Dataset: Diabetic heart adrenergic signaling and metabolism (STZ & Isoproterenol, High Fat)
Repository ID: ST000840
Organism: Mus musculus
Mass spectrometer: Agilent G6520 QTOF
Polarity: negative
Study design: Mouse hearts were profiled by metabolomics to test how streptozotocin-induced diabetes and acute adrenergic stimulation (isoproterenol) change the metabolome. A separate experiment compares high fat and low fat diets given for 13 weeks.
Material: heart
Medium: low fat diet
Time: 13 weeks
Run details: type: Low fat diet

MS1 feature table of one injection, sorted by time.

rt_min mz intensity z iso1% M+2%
32.22 823.548 1.2e3 - - -
32.23 767.518 8.3e2 - - -
32.25 391.278 8.0e2 - - -
32.28 814.526 9.5e2 - - -
32.28 841.551 8.9e2 - - -
32.30 885.531 2.1e3 1 55 -
32.30 253.211 1.3e3 - - -
32.30 701.490 1.2e3 - - -
32.30 841.559 1.2e3 - - -
32.30 726.512 1.0e3 - - -
32.32 752.533 8.0e2 - - -
32.40 781.482 7.9e2 - - -
32.41 745.459 8.5e2 - - -
32.43 873.569 8.9e2 - - -
32.46 775.520 1.2e3 - - -
32.50 797.532 2.0e3 - - -
32.50 303.225 1.2e3 - - -
32.50 805.466 1.1e3 - - -
32.51 777.520 1.0e3 - - -
32.56 732.489 1.8e3 - - -
32.60 289.051 9.9e2 - - -
32.61 814.529 8.8e2 - - -
32.63 732.501 1.6e3 - - -
32.63 823.545 1.3e3 - - -
32.68 831.476 8.0e2 - - -
32.70 786.489 9.1e2 - - -
32.73 804.460 1.8e3 - - -
32.73 232.997 9.4e2 - - -
32.75 767.518 8.6e2 - - -
32.76 873.578 8.8e2 - - -
32.78 247.041 1.2e3 - - -
32.78 786.495 8.0e2 1 64 -
32.80 726.515 1.3e3 - - -
32.81 289.053 1.0e3 - - -
32.81 177.037 9.0e2 - - -
32.83 211.074 2.0e3 - - -
32.83 248.967 1.2e3 - - -
32.83 146.025 1.0e3 - - -
32.85 256.230 1.6e3 - - -
32.88 327.225 1.5e3 - - -
32.88 329.247 1.1e3 - - -
32.88 208.068 8.5e2 - - -
32.88 767.523 8.5e2 - - -
32.91 805.464 1.2e3 - - -
32.91 227.194 8.2e2 - - -
32.93 593.358 8.4e2 - - -
32.93 232.994 7.9e2 - - -
32.96 654.543 1.0e3 - - -
33.00 465.116 1.2e3 - - -
33.00 745.507 8.6e2 - - -
33.01 834.517 8.8e2 1 48 -
33.04 675.491 1.0e3 - - -
33.04 271.095 9.1e2 - - -
33.06 830.476 1.5e3 - - -
33.09 465.128 9.7e2 1 44 -
33.09 842.560 8.6e2 - - -
33.11 285.092 1.6e3 - - -
33.18 778.532 1.7e3 1 44 -
33.18 653.464 9.3e2 - - -
33.19 227.195 7.8e2 - - -
33.21 233.034 9.9e2 - - -
33.21 873.571 8.1e2 - - -
33.23 809.567 1.6e3 - - -
33.23 831.482 8.2e2 1 64 -
33.28 701.493 1.3e3 - - -
33.28 248.966 1.0e3 - - -
33.28 652.572 9.1e2 - - -
33.28 316.873 8.0e2 - - -
33.29 781.490 7.9e2 - - -
33.31 808.564 2.9e3 - - -
33.31 593.558 1.5e3 - - -
33.31 465.119 1.3e3 - - -
33.31 958.217 8.5e2 - - -
33.33 134.893 9.2e2 - - -
33.34 716.500 1.2e3 1 40 -
33.34 479.166 1.2e3 - - -
33.36 807.968 1.5e3 - - -
33.38 675.502 1.4e3 1 53 -
33.38 601.223 8.8e2 - - -
33.39 285.093 1.5e3 - - -
33.41 280.230 3.2e3 - - -
33.41 755.475 1.1e3 - - -
33.43 778.523 1.6e3 - - -
33.43 771.523 7.8e2 - - -
33.46 208.067 1.1e3 - - -
33.46 289.052 8.8e2 - - -
33.46 257.918 8.3e2 - - -
33.48 802.533 1.0e3 - - -
33.51 592.555 3.2e3 - - -
33.51 275.100 8.6e2 - - -
33.53 680.562 1.0e3 - - -
33.54 778.530 1.8e3 - - -
33.54 247.040 1.3e3 - - -
33.54 271.096 8.5e2 - - -
33.56 777.516 3.1e3 - - -
33.58 849.564 7.8e2 - - -
33.59 331.259 1.5e3 - - -
33.59 755.485 1.1e3 - - -
33.61 745.489 1.1e3 - - -
33.64 303.226 9.5e2 - - -
33.66 768.528 1.2e3 - - -
33.66 177.039 8.8e2 - - -
33.67 802.536 1.1e3 - - -
33.71 759.534 8.7e2 - - -
33.72 732.489 9.1e2 - - -
33.76 247.042 1.2e3 - - -
33.76 841.549 1.1e3 - - -
33.77 233.040 8.2e2 - - -
33.79 232.917 8.9e2 - - -
33.79 849.569 8.6e2 - - -
33.79 804.547 7.8e2 - - -
33.82 755.496 9.8e2 - - -
33.84 593.558 1.2e3 - - -
33.84 198.949 1.1e3 - - -
33.86 809.562 9.6e2 - - -
33.87 849.583 9.2e2 - - -
33.87 781.484 9.0e2 - - -
33.89 864.555 9.4e2 - - -
33.91 758.531 1.1e3 - - -
33.91 842.539 1.0e3 - - -
33.94 653.464 9.5e2 - - -
33.96 866.548 1.5e3 - - -
33.96 758.525 1.1e3 - - -
33.99 227.197 8.9e2 - - -
34.02 785.568 2.0e3 - - -
34.04 849.572 1.0e3 - - -
34.06 465.120 1.1e3 - - -
34.07 824.544 9.5e2 - - -
34.07 391.278 9.4e2 - - -
34.09 325.029 8.2e2 - - -
34.09 329.247 8.1e2 - - -
34.11 777.522 1.1e3 - - -
34.12 771.553 8.6e2 - - -
34.12 755.504 7.9e2 - - -
34.12 781.485 7.8e2 - - -
34.14 331.259 1.4e3 - - -
34.14 247.039 1.3e3 - - -
34.16 668.560 8.4e2 - - -
34.17 465.115 1.3e3 - - -
34.17 146.027 7.9e2 - - -
34.21 754.520 1.3e3 - - -
34.21 277.211 7.9e2 - - -
34.22 721.463 1.4e3 - - -
34.22 824.533 8.6e2 - - -
34.24 233.038 9.4e2 - - -
34.24 668.565 8.6e2 1 56 -
34.26 754.532 1.3e3 - - -
34.27 657.549 7.9e2 - - -
34.29 289.053 1.4e3 - - -
34.34 275.100 8.2e2 - - -
34.34 755.507 8.0e2 - - -
34.35 758.504 1.1e3 - - -
34.40 675.488 1.1e3 - - -
34.42 753.509 8.1e2 - - -
34.45 247.042 1.2e3 - - -
34.45 747.488 8.7e2 - - -
34.49 803.564 8.6e2 - - -
34.49 824.525 7.8e2 - - -
34.55 842.539 1.2e3 - - -
34.55 521.097 8.1e2 - - -
34.59 849.585 1.1e3 - - -
34.60 653.472 1.0e3 - - -
34.60 711.920 7.9e2 - - -
34.65 755.525 9.2e2 1 61 -
34.72 671.574 9.8e2 - - -
34.72 849.571 8.9e2 - - -
34.74 653.465 9.7e2 - - -
34.77 677.472 1.1e3 - - -
34.77 683.565 9.6e2 - - -
34.80 802.555 8.3e2 - - -
34.80 233.035 7.9e2 - - -
34.84 762.498 8.2e2 - - -
34.85 657.544 1.2e3 - - -
34.90 702.483 1.0e3 - - -
